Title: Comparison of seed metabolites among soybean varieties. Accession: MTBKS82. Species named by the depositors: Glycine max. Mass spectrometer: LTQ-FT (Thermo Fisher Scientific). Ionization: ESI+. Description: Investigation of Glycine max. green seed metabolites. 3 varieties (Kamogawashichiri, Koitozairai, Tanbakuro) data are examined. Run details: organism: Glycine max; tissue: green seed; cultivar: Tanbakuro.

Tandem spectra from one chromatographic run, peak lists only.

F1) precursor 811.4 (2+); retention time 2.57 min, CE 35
666.1  181; 680.1  517; 680.9  120; 681.6  32; 722.4  77
723.0  81; 727.7  52; 736.6  999; 737.6  206; 787.9  75
788.6  91; 789.6  31; 793.2  76; 794.1  42; 994.4  47
1065.6  79; 1066.5  33; 1164.6  150; 1165.6  118; 1221.6  81
1222.6  65

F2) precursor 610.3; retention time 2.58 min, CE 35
195.1  159; 236.2  100; 365.3  139; 366.4  51; 368.3  135
395.4  41; 396.6  110; 397.3  999; 398.3  277; 399.3  38
404.2  30; 434.3  35; 436.2  137; 437.2  32; 448.3  954
449.3  204; 450.3  52; 577.3  215; 578.4  80; 592.4  43

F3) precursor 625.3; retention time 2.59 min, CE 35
195.2  36; 381.3  64; 395.3  171; 411.4  41; 413.2  461
414.3  99; 415.4  30; 450.3  31; 593.3  142; 594.4  37
607.3  999; 608.5  348; 609.4  30

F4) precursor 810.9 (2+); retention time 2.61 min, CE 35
666.1  164; 667.1  57; 680.1  586; 681.0  140; 722.5  128
723.1  91; 727.8  90; 736.7  999; 737.6  198; 787.9  138
788.6  105; 793.2  50; 794.1  36; 994.5  37; 1065.6  74
1066.6  53; 1164.5  229; 1165.6  122; 1166.6  37; 1221.7  93
1222.7  70; 1223.7  32

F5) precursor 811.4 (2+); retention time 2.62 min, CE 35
666.1  167; 667.0  31; 680.1  530; 681.2  169; 722.7  138
727.8  50; 736.6  999; 737.6  199; 788.0  77; 788.7  110
793.2  66; 794.0  47; 994.5  54; 1065.5  74; 1066.6  33
1164.6  175; 1165.6  117; 1166.6  44; 1221.7  80; 1222.7  55

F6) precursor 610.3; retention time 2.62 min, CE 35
195.1  141; 236.2  80; 365.2  151; 366.3  30; 368.2  93
395.3  36; 397.2  999; 398.3  195; 436.2  102; 448.2  812
449.3  226; 577.3  259; 578.3  73; 579.3  32; 591.5  36

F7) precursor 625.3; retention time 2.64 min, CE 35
195.2  44; 363.2  31; 381.3  95; 395.3  172; 396.5  63
411.3  66; 413.2  615; 414.3  134; 436.2  40; 593.4  145
607.4  999; 608.5  388

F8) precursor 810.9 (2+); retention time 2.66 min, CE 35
666.1  135; 667.2  48; 680.1  564; 681.1  102; 722.8  134
728.0  45; 736.7  999; 737.5  179; 788.1  140; 789.2  65
793.7  87; 994.5  53; 1065.5  85; 1066.6  38; 1164.6  191
1165.6  100; 1166.6  33; 1221.6  99; 1222.7  53

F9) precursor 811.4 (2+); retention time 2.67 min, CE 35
456.3  35; 665.9  89; 666.6  102; 667.3  35; 679.9  352
680.6  314; 681.7  33; 722.4  77; 723.1  129; 727.7  36
736.6  999; 737.6  203; 788.2  185; 793.3  99; 994.5  34
1065.5  104; 1066.5  40; 1164.6  158; 1165.6  112; 1166.6  43
1221.7  92; 1222.6  74

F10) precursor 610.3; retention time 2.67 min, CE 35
174.2  35; 195.1  177; 236.2  76; 365.2  155; 366.3  62
368.4  114; 395.4  40; 396.4  80; 397.3  999; 398.3  277
434.2  43; 436.3  110; 448.2  964; 449.2  254; 450.4  31
577.3  212; 578.5  81; 592.3  56; 593.3  56

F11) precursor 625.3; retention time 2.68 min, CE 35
195.2  55; 294.3  43; 363.3  43; 381.1  97; 395.4  203
396.3  31; 411.3  85; 413.2  611; 414.4  112; 448.4  31
450.2  35; 575.3  31; 593.3  199; 594.4  37; 607.3  999
608.4  368

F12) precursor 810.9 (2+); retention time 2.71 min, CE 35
666.1  189; 667.1  32; 671.2  37; 680.1  535; 681.0  127
722.6  128; 723.6  35; 727.6  47; 736.6  999; 737.6  191
788.1  138; 793.2  74; 794.1  49; 994.5  41; 1065.6  76
1066.5  50; 1164.5  165; 1165.5  132; 1166.6  44; 1221.6  75
1222.7  60
